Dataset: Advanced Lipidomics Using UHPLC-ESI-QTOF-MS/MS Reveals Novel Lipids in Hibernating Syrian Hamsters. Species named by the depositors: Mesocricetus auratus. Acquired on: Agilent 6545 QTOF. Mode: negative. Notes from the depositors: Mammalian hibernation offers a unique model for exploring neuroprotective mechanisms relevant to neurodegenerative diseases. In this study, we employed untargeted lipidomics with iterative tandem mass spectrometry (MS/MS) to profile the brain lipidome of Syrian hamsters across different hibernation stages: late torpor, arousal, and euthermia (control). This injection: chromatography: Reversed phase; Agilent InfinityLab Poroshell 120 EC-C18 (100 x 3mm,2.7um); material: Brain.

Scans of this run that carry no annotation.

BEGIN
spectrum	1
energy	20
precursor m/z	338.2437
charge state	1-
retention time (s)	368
MZ,height
112.078,17.6
135.907,10.4
207.147,16.5
214.091,16.7
224.744,4.1
228.126,2.4
261.113,6.3
264.981,18.2
285.012,3.4
292.195,4.1
312.259,36.8
322.206,8.2
338.243,100.0
END

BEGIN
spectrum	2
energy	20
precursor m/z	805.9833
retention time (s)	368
MZ,height
112.986,12.5
226.163,6.2
255.234,6.2
283.268,7.8
327.229,6.8
438.474,7.1
460.247,7.9
498.176,5.4
527.846,13.4
533.505,5.1
629.924,6.9
720.094,5.2
732.493,7.5
805.987,100.0
END

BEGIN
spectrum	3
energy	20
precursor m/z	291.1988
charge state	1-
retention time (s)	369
MZ,height
65.001,5.1
79.957,69.2
85.006,7.5
85.067,6.6
112.986,10.7
120.155,13.8
151.074,8.3
152.959,13.0
153.088,7.3
183.100,11.2
183.129,21.7
188.963,10.7
273.075,9.1
291.200,100.0
END

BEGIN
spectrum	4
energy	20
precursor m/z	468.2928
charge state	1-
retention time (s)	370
MZ,height
59.013,9.0
60.018,3.1
61.988,100.0
94.977,3.3
141.016,23.6
160.918,2.7
223.018,5.5
325.181,2.5
408.283,55.4
408.452,2.6
409.274,4.5
439.253,2.8
END

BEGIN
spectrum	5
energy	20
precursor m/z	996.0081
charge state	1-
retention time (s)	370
MZ,height
75.008,13.6
141.018,17.3
167.012,17.4
245.918,16.8
357.933,58.7
379.932,23.5
469.943,62.3
481.957,17.0
581.956,100.0
593.972,27.7
603.957,34.1
693.970,48.9
711.115,18.1
805.983,57.4
END

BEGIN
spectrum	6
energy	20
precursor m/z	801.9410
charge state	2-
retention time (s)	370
MZ,height
59.014,100.0
60.016,4.4
143.988,6.9
321.471,4.8
551.375,4.3
593.606,4.7
673.666,3.6
771.928,22.3
772.433,9.3
866.731,3.4
881.763,4.0
1544.864,34.2
1545.867,26.8
1546.860,3.8
END

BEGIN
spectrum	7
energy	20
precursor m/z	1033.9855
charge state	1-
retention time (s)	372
MZ,height
68.996,11.4
112.985,100.0
1033.985,2.5
END

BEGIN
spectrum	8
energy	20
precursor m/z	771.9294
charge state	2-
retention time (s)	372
MZ,height
55.021,16.3
71.012,13.7
89.023,19.2
144.101,15.0
176.161,14.9
202.069,13.1
310.285,16.9
503.886,13.6
653.276,15.4
728.409,12.6
771.929,100.0
835.276,27.1
875.120,13.8
1205.506,9.7
END

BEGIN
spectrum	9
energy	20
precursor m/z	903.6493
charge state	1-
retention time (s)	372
MZ,height
45.993,9.4
61.989,100.0
85.012,6.9
116.973,15.1
146.966,5.6
191.984,12.4
192.972,14.4
420.060,5.9
498.851,6.5
553.448,5.0
713.757,14.6
803.824,7.5
887.354,6.2
903.646,21.1
END

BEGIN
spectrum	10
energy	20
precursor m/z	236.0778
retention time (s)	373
MZ,height
48.974,70.8
63.963,35.2
77.039,42.9
79.940,100.0
87.026,37.0
98.970,38.3
114.037,31.6
124.894,35.7
132.048,57.8
175.949,40.1
192.133,25.3
192.172,31.7
218.906,45.1
232.181,46.2
END

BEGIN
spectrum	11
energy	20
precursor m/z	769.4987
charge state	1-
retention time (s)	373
MZ,height
135.943,6.7
152.994,5.8
255.237,7.3
256.960,6.6
303.236,13.2
378.660,7.6
396.656,4.4
424.903,7.4
468.987,4.7
503.478,5.9
531.461,8.3
584.901,5.1
685.277,4.6
769.503,100.0
END

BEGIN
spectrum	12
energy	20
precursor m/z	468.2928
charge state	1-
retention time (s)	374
MZ,height
45.994,5.2
59.014,34.6
60.021,4.4
61.989,100.0
85.009,4.0
101.003,4.0
141.016,18.3
179.063,3.9
183.005,6.8
222.997,6.2
265.009,8.8
407.281,8.4
408.283,81.0
409.283,5.0
END

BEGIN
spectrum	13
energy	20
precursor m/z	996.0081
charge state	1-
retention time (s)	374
MZ,height
111.007,11.7
357.929,36.3
411.266,12.8
425.510,13.7
469.943,100.0
553.262,12.9
581.960,64.0
603.960,31.2
668.138,14.9
676.437,17.3
693.982,27.0
705.982,16.1
805.984,36.7
874.451,11.5
END

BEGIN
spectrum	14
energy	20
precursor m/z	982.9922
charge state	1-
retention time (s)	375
MZ,height
61.988,100.0
75.932,12.0
241.789,14.1
393.169,7.5
463.945,6.6
604.134,7.7
628.242,6.8
688.164,7.2
805.988,6.9
806.981,13.1
807.986,20.7
808.991,30.1
901.854,7.5
983.002,19.6
END

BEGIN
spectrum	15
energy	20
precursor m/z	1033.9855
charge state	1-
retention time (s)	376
MZ,height
68.995,4.9
112.985,100.0
END

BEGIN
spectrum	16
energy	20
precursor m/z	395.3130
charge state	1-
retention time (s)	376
MZ,height
64.005,10.0
65.001,100.0
110.989,7.5
141.063,12.4
147.002,11.7
193.925,8.4
230.944,10.6
251.161,10.6
283.260,6.1
292.912,12.8
297.246,6.7
312.001,6.2
348.066,8.5
371.187,6.7
END

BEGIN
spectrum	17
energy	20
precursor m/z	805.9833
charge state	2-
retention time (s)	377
MZ,height
115.075,8.2
130.946,14.6
152.995,7.3
202.115,9.2
285.531,7.3
325.494,8.4
391.226,5.6
456.461,6.1
501.242,6.9
719.470,11.5
750.386,7.3
785.532,8.2
805.985,100.0
1112.443,8.5
END

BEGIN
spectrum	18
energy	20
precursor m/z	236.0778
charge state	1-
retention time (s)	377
MZ,height
48.974,17.9
59.992,15.3
63.074,4.0
79.939,39.8
84.082,7.2
101.129,5.1
132.048,100.0
154.066,12.1
160.004,5.3
198.015,6.3
199.896,9.8
END

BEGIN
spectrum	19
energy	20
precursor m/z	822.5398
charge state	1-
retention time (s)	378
MZ,height
67.060,1.2
151.023,2.3
155.159,1.1
264.710,1.8
297.222,2.9
396.725,1.2
415.470,1.3
522.650,1.6
523.791,1.7
552.371,1.0
576.894,1.4
677.386,1.0
819.691,1.4
822.541,100.0
END

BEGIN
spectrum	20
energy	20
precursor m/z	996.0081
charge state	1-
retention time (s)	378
MZ,height
272.197,25.5
357.930,78.1
382.241,20.9
469.945,100.0
481.962,27.3
503.964,20.5
581.957,83.3
593.975,19.5
603.957,36.7
693.973,60.6
705.989,26.6
805.987,64.2
898.934,33.4
996.021,16.9
END

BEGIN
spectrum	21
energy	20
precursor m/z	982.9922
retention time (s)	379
MZ,height
61.989,100.0
68.995,6.4
453.821,5.3
499.923,5.1
640.372,5.6
770.924,5.6
805.986,15.6
807.992,26.6
808.953,6.9
808.996,13.3
818.926,14.6
900.778,5.8
945.414,11.2
982.988,17.0
END

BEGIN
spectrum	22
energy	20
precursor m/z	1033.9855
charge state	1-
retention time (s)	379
MZ,height
68.996,6.7
112.985,100.0
1033.980,4.1
END

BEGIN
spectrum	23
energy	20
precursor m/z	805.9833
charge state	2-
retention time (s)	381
MZ,height
56.825,7.6
66.844,8.2
141.015,18.2
143.990,8.5
200.512,8.1
223.028,8.9
719.460,9.5
784.924,9.0
805.985,100.0
816.075,8.0
850.329,10.4
954.593,7.6
1011.128,7.6
1073.681,15.8
END

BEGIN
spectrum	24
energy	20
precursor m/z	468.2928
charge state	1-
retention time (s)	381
MZ,height
59.013,16.6
61.989,100.0
98.937,4.6
98.998,6.0
140.985,4.1
141.016,37.0
304.997,2.9
305.031,4.2
305.218,3.2
343.099,5.4
364.982,4.4
407.283,6.2
408.283,53.9
409.286,4.6
END

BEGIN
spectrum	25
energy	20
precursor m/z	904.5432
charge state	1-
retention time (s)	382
MZ,height
140.033,3.9
160.952,3.5
297.126,6.5
310.071,6.6
410.935,4.6
505.308,4.4
582.935,4.6
822.541,51.4
822.728,4.1
823.539,5.1
844.520,100.0
845.267,3.6
845.524,14.4
849.882,4.5
END

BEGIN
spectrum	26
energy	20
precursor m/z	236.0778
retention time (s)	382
MZ,height
48.974,93.1
65.010,27.7
79.941,100.0
132.048,95.6
166.806,14.2
END

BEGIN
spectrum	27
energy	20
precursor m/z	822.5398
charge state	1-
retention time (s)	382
MZ,height
345.801,0.9
351.956,1.2
358.361,0.8
822.540,100.0
END

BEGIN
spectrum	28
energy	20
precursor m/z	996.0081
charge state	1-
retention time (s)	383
MZ,height
245.918,17.9
357.931,83.3
379.933,51.6
420.970,15.6
469.945,83.1
581.955,100.0
593.973,30.8
603.826,13.4
603.956,42.6
693.967,37.5
727.995,17.0
805.983,76.0
927.834,11.6
965.974,15.6
END

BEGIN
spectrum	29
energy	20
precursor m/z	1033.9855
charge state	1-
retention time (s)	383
MZ,height
68.996,7.6
112.985,100.0
1033.986,3.0
END

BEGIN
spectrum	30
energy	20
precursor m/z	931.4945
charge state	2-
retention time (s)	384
MZ,height
141.018,8.6
142.852,4.5
188.409,3.9
290.088,12.0
291.090,5.7
389.195,3.1
414.316,4.8
417.052,3.1
581.175,5.2
582.189,3.6
931.495,100.0
1054.287,3.0
1539.571,4.1
1572.895,8.0
END

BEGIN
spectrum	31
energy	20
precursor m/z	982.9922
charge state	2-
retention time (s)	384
MZ,height
61.989,100.0
206.042,12.8
208.965,11.7
255.936,14.9
806.987,17.3
807.992,18.4
808.991,14.5
953.477,40.0
953.970,20.3
982.989,21.2
1142.417,14.1
1234.389,14.4
1508.543,11.1
1521.717,11.2
END

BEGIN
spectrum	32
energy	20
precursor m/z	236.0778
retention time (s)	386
MZ,height
47.045,20.9
55.023,9.8
57.974,37.3
79.939,100.0
126.124,21.7
132.046,21.0
158.930,23.6
192.119,5.7
193.180,24.1
222.916,15.6
228.915,8.6
END

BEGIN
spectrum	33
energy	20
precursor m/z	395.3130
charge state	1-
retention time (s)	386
MZ,height
59.015,8.3
65.002,100.0
147.006,14.4
158.166,6.5
189.007,9.2
218.983,8.3
253.125,5.5
255.236,7.9
283.265,11.8
303.879,4.3
321.706,5.6
331.775,5.1
356.099,9.9
395.307,7.8
END

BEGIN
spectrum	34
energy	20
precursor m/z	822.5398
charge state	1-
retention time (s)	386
MZ,height
99.044,1.1
164.030,1.0
267.749,1.0
329.923,1.1
392.803,1.0
421.462,1.8
444.242,2.1
502.919,1.6
548.560,1.0
601.804,1.3
747.561,1.4
748.560,1.4
802.523,1.0
822.539,100.0
END

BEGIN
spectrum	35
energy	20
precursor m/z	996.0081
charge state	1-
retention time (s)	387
MZ,height
89.002,26.6
245.917,22.9
311.792,16.8
357.865,20.6
357.931,44.4
379.934,55.0
469.942,92.9
481.961,16.3
581.957,100.0
603.959,85.3
693.965,66.7
789.991,30.1
805.981,33.7
827.981,38.1
END

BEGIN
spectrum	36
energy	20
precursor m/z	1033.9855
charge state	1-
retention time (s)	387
MZ,height
68.996,4.7
112.985,100.0
1033.980,3.6
END

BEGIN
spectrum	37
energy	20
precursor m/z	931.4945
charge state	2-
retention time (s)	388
MZ,height
74.201,5.1
87.007,5.1
142.050,5.1
199.008,4.8
290.082,8.7
368.948,5.7
581.183,13.0
647.577,6.9
712.086,4.8
769.535,4.9
861.460,7.0
931.493,100.0
981.688,8.1
1008.333,7.7
END

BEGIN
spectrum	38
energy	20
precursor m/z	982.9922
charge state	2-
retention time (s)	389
MZ,height
59.013,20.7
61.988,100.0
92.164,20.4
119.946,24.0
141.018,19.6
196.566,25.1
329.533,16.7
806.987,37.4
807.989,31.3
808.991,39.3
953.469,41.2
953.970,16.7
982.984,27.7
1040.357,16.4
END

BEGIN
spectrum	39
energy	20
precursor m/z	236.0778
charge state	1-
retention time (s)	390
MZ,height
57.974,13.0
79.941,42.3
86.897,17.2
114.034,7.4
132.049,100.0
171.015,22.8
186.957,9.4
200.242,18.2
END

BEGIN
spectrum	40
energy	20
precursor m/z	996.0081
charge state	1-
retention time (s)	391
MZ,height
194.986,10.4
245.913,14.7
341.931,21.3
357.929,32.9
430.009,9.5
469.945,43.1
481.961,24.6
503.946,10.3
581.960,100.0
603.956,60.4
693.967,28.9
789.981,9.9
805.982,38.3
827.986,13.0
END

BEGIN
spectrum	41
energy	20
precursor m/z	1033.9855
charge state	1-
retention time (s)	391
MZ,height
68.995,6.2
112.985,100.0
113.989,2.4
END

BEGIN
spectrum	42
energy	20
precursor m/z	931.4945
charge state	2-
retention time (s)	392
MZ,height
85.009,5.4
122.970,5.3
143.992,4.2
253.242,4.1
560.525,4.3
819.156,4.9
891.479,4.5
910.006,6.4
931.496,100.0
944.702,6.1
1078.058,4.1
1094.355,4.0
1110.902,4.3
1170.921,4.6
END

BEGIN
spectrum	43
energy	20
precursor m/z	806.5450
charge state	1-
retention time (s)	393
MZ,height
379.786,0.9
806.545,100.0
END

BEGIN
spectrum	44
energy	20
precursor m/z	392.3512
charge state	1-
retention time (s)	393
MZ,height
44.014,18.5
58.059,3.3
61.989,5.4
144.065,3.1
145.852,2.9
174.144,4.2
234.959,4.0
311.167,9.9
318.089,4.7
347.326,6.1
351.217,4.4
367.827,3.1
368.187,3.7
392.353,100.0
END

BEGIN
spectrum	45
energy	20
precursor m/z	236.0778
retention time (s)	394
MZ,height
48.976,61.6
63.962,15.8
79.959,12.2
132.047,100.0
150.055,5.4
154.012,53.1
172.131,32.4
END

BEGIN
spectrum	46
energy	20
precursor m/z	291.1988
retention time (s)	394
MZ,height
79.957,61.5
81.911,9.5
94.074,15.2
130.846,9.0
201.172,12.0
208.985,7.2
211.909,25.3
219.179,6.4
229.904,5.4
291.197,100.0
END

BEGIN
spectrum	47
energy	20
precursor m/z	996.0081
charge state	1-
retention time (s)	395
MZ,height
141.018,11.3
149.125,20.5
167.012,14.5
357.932,49.2
369.943,18.8
379.931,31.2
469.944,43.6
481.958,18.8
581.959,100.0
603.961,53.8
693.872,15.9
705.975,11.5
805.984,69.0
806.542,26.1
END

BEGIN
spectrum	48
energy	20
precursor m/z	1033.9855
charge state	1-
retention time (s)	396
MZ,height
68.995,4.7
112.985,100.0
1033.981,3.9
END

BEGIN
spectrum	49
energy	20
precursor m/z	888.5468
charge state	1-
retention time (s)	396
MZ,height
141.010,2.9
190.965,2.4
363.415,3.5
642.969,4.4
643.727,3.5
654.934,2.9
669.837,2.1
806.546,100.0
807.236,2.0
807.543,16.3
828.527,14.4
888.544,6.2
END

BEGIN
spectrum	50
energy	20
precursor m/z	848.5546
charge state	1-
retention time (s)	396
MZ,height
316.826,5.2
370.866,3.9
529.244,4.1
596.921,3.5
641.912,3.5
645.421,12.4
684.750,7.1
708.643,6.1
725.354,3.5
776.168,3.7
786.079,3.5
812.347,5.2
832.808,4.3
848.556,100.0
END

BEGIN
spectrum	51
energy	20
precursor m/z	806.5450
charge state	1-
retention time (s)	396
MZ,height
806.547,100.0
806.680,0.9
806.810,0.5
806.944,0.6
END

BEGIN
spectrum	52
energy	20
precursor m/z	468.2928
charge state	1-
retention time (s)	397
MZ,height
59.013,33.0
60.018,3.6
61.988,100.0
140.985,3.0
141.017,51.8
206.042,4.5
238.149,4.0
305.214,2.9
330.832,2.8
384.043,3.3
389.964,6.0
408.257,10.6
408.284,66.7
409.282,10.9
END

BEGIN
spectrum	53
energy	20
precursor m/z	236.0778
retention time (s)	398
MZ,height
42.065,6.1
48.976,40.9
57.974,73.5
63.961,65.5
71.071,10.5
79.938,73.6
114.037,72.5
132.046,100.0
154.821,8.8
155.194,38.0
176.219,7.7
230.142,39.0
END

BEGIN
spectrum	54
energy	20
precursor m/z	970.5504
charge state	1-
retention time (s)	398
MZ,height
141.018,8.3
183.142,9.0
311.283,11.4
485.133,10.5
510.876,22.6
536.552,9.1
652.503,11.1
794.274,12.5
806.544,100.0
807.402,9.0
807.550,17.9
828.521,13.8
839.026,10.2
910.531,30.3
END

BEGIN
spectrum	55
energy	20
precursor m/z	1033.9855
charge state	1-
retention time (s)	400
MZ,height
68.996,8.1
112.985,100.0
1033.989,3.6
END

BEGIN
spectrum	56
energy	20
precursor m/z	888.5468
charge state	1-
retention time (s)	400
MZ,height
96.958,15.1
108.021,5.5
139.077,5.3
376.670,6.6
476.544,9.4
590.449,8.8
691.175,5.8
793.726,5.4
795.626,5.5
806.544,100.0
807.541,8.6
828.522,11.3
844.117,8.3
888.536,6.7
END

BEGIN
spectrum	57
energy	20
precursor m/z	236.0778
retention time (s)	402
MZ,height
48.976,60.9
79.939,47.8
87.985,39.6
91.870,49.9
104.054,20.1
114.038,70.8
132.048,100.0
138.934,53.5
154.010,32.2
155.008,13.7
160.115,30.3
215.912,46.2
217.915,36.2
226.880,24.4
END

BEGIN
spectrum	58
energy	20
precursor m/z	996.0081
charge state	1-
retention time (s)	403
MZ,height
182.969,24.9
204.970,12.0
314.936,12.1
341.941,23.4
357.933,40.9
443.965,13.7
469.944,90.5
581.958,100.0
593.976,17.6
603.958,48.4
693.973,65.6
805.985,51.6
827.990,14.4
838.915,16.1
END

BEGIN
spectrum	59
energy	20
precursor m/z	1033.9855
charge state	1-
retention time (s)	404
MZ,height
68.996,6.1
112.985,100.0
1033.983,2.9
END

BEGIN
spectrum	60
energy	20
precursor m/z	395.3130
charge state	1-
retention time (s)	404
MZ,height
42.998,9.6
46.068,3.7
64.005,18.1
65.001,100.0
77.937,10.2
81.951,7.6
122.075,5.7
176.973,8.8
188.963,7.2
210.897,5.8
255.234,3.2
312.867,2.8
334.133,2.8
395.307,3.8
END

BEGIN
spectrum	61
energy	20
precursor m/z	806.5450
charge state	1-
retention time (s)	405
MZ,height
74.008,3.8
286.271,3.5
339.299,6.4
350.105,4.6
402.958,3.3
409.233,4.6
443.187,3.6
636.491,4.6
650.321,2.9
720.469,2.9
723.969,2.6
726.354,6.6
785.981,7.5
806.545,100.0
END

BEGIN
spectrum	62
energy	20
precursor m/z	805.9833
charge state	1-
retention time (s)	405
MZ,height
112.983,5.5
116.972,7.6
161.995,10.7
180.042,6.7
306.988,6.7
328.240,7.7
397.362,5.5
467.403,3.8
516.587,6.7
669.180,9.9
670.845,4.8
675.380,6.4
774.663,4.1
805.983,100.0
END

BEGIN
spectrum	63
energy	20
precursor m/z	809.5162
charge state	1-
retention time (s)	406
MZ,height
57.053,3.5
78.957,3.9
99.057,3.1
157.087,3.3
255.235,3.6
381.936,2.5
415.917,2.3
516.736,3.6
521.889,2.2
572.288,2.6
610.265,2.1
725.149,4.0
753.073,2.5
809.518,100.0
END

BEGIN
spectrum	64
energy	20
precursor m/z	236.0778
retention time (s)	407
MZ,height
41.019,12.9
79.940,94.2
132.050,100.0
160.872,17.0
174.058,10.1
202.011,11.0
208.969,7.1
216.916,9.5
END

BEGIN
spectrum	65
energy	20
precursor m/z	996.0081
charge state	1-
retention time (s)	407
MZ,height
141.015,33.6
170.942,32.2
357.932,50.0
379.935,61.7
469.943,95.2
481.962,27.6
516.053,28.0
581.959,81.0
603.961,60.6
609.467,24.4
611.450,24.6
789.990,21.8
805.985,100.0
824.954,19.2
END

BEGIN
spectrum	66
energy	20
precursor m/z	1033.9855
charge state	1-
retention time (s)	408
MZ,height
68.997,10.0
112.985,100.0
1033.987,4.5
END

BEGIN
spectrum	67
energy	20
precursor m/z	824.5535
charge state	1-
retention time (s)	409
MZ,height
223.885,2.4
305.341,3.6
362.410,4.1
399.006,3.3
469.020,3.5
504.331,3.1
554.940,2.5
586.322,5.0
614.875,3.1
663.280,3.4
709.115,4.5
727.049,2.5
804.828,7.3
824.556,100.0
END

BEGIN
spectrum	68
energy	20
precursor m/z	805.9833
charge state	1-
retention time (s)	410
MZ,height
161.799,9.0
194.991,10.5
325.263,5.2
398.083,7.3
430.730,5.1
539.236,6.5
545.396,6.6
610.428,8.1
663.056,10.7
687.909,5.5
720.588,4.6
732.945,4.6
785.991,5.9
805.987,100.0
END

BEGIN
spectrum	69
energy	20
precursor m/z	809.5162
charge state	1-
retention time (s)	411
MZ,height
61.986,14.3
130.947,6.4
141.014,6.5
255.231,6.5
283.232,6.7
313.267,4.7
343.878,6.9
379.117,4.2
578.380,3.4
606.057,4.0
628.869,5.7
630.587,3.6
749.758,3.6
809.517,100.0
END

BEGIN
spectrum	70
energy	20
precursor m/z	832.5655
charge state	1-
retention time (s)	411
MZ,height
143.989,4.9
180.094,3.5
255.230,5.6
281.249,3.3
376.165,5.5
482.411,4.0
533.953,3.0
608.640,4.3
610.831,2.7
612.026,4.0
648.877,3.8
660.864,3.5
745.463,4.3
832.561,100.0
END

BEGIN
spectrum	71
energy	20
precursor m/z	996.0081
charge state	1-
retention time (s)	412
MZ,height
157.005,13.6
357.931,41.7
379.929,18.6
469.945,86.2
481.962,16.3
503.968,18.6
581.957,100.0
582.948,12.7
593.985,16.0
603.957,44.3
693.973,34.8
705.993,11.4
727.994,17.4
805.983,66.6
END

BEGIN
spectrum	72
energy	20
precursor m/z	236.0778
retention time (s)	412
MZ,height
48.974,100.0
53.925,4.8
63.963,32.8
79.939,43.7
98.967,16.6
126.135,8.7
133.118,39.6
145.909,10.8
206.007,6.2
END

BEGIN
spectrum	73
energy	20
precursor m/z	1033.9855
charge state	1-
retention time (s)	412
MZ,height
68.995,5.9
112.986,100.0
1033.985,5.4
END

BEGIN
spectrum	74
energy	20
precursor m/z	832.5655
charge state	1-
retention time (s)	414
MZ,height
61.923,13.2
122.967,12.0
143.988,13.0
168.972,9.1
223.023,7.7
225.073,5.6
350.022,9.6
355.110,8.4
428.088,8.9
529.764,12.1
631.775,6.8
745.473,5.4
827.532,6.4
832.562,100.0
END

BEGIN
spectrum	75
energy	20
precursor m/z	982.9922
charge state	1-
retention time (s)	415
MZ,height
61.988,100.0
233.090,7.4
235.107,9.8
267.249,9.9
309.997,12.5
680.936,9.6
805.982,13.5
806.987,16.6
808.994,78.0
825.483,10.2
856.429,7.6
891.884,6.8
905.322,10.2
982.992,13.4
END

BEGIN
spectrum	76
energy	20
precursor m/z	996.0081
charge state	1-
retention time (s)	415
MZ,height
75.008,22.8
357.926,17.9
379.936,13.9
469.944,63.5
565.960,16.0
571.656,14.6
581.956,100.0
603.963,25.0
693.976,31.5
694.696,15.0
789.985,15.0
805.982,55.5
885.316,15.3
983.727,24.1
END

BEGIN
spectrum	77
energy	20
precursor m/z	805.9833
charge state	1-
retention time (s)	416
MZ,height
171.861,3.3
182.964,3.8
238.123,6.6
270.926,7.0
333.867,3.7
350.733,3.1
447.838,3.6
456.884,5.1
464.275,5.1
480.314,3.5
710.827,5.6
724.493,7.1
785.967,4.9
805.985,100.0
END

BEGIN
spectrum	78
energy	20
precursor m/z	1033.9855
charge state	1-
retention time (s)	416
MZ,height
68.996,9.4
112.985,100.0
END

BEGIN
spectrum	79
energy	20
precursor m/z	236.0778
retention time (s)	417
MZ,height
44.980,100.0
48.976,87.7
55.905,16.5
57.976,34.2
59.991,42.9
79.938,72.2
82.068,28.8
100.003,37.5
103.021,31.1
105.898,18.8
107.139,44.7
132.049,22.0
133.917,45.5
216.910,43.1
END

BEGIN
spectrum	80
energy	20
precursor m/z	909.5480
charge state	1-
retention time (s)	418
MZ,height
70.986,3.6
347.736,2.5
350.951,4.7
406.824,3.8
419.254,2.1
499.030,4.6
520.922,3.7
621.034,3.3
794.999,3.0
806.889,3.9
851.240,2.4
871.741,2.5
889.612,2.1
909.547,100.0
END

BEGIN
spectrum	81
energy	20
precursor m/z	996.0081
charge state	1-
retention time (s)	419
MZ,height
79.018,11.0
282.258,14.0
357.929,40.2
369.950,14.5
469.945,65.4
481.960,11.2
581.956,100.0
593.979,19.0
603.960,42.0
637.393,16.6
665.841,10.9
743.245,11.0
805.982,70.9
876.829,14.8
END

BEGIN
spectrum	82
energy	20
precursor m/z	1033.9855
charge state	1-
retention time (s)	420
MZ,height
68.995,8.4
112.985,100.0
1033.988,6.1
END

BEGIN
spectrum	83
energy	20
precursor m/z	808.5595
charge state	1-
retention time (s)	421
MZ,height
45.067,1.0
56.051,1.1
61.989,0.9
70.002,1.2
256.158,0.9
271.223,2.3
363.203,0.9
544.271,1.1
557.758,1.4
602.759,1.3
605.362,0.9
666.297,0.8
748.863,1.0
808.560,100.0
END

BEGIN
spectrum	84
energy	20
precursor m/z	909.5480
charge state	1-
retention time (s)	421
MZ,height
61.987,14.1
102.067,3.7
103.976,7.7
122.874,3.7
168.836,3.7
205.787,7.3
317.394,6.4
502.288,7.0
678.770,4.6
689.176,4.0
698.568,4.5
711.875,3.9
857.538,3.7
909.548,100.0
END

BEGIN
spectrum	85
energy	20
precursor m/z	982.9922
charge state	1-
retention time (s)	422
MZ,height
59.013,13.6
61.988,100.0
122.970,10.8
174.932,10.2
276.000,13.7
379.875,6.9
546.149,6.9
788.895,6.8
806.980,14.1
807.991,14.2
808.993,27.9
829.081,8.7
965.403,16.7
982.994,10.1
END

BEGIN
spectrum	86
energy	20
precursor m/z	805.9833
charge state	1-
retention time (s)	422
MZ,height
84.881,8.0
85.008,7.7
157.007,7.3
279.276,7.0
359.083,6.0
428.281,8.5
460.150,6.8
713.099,7.6
723.500,7.0
723.576,5.5
738.572,10.0
785.971,6.4
801.951,7.4
805.983,100.0
END

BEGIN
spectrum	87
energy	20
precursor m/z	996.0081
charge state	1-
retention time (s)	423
MZ,height
141.014,18.6
245.918,23.5
332.788,12.8
357.931,12.7
379.930,33.6
469.944,60.6
581.957,100.0
593.978,15.2
603.957,43.8
693.972,37.9
699.489,16.7
789.982,14.0
805.986,62.7
831.527,13.0
END

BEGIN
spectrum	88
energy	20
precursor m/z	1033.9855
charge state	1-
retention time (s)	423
MZ,height
68.995,9.3
112.985,100.0
1033.987,2.3
END

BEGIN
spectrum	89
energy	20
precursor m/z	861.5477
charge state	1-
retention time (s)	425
MZ,height
52.944,4.2
95.075,3.4
215.185,6.4
216.926,2.5
266.976,2.6
281.241,8.6
325.182,4.2
399.408,2.5
456.401,2.9
471.694,3.7
694.000,3.0
696.965,2.7
812.188,3.0
861.548,100.0
END

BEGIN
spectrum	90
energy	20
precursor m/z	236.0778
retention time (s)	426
MZ,height
74.030,38.8
79.939,100.0
85.918,38.7
114.037,47.4
132.047,33.1
148.040,35.9
160.093,20.7
186.112,4.2
192.178,21.4
END

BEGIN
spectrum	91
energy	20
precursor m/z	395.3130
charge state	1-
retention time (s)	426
MZ,height
64.005,7.3
65.001,100.0
83.088,3.9
125.123,4.7
147.002,9.6
176.179,12.1
212.227,4.4
255.225,5.4
336.922,4.1
351.361,8.5
363.972,11.2
367.307,7.1
384.125,7.2
392.831,2.2
END
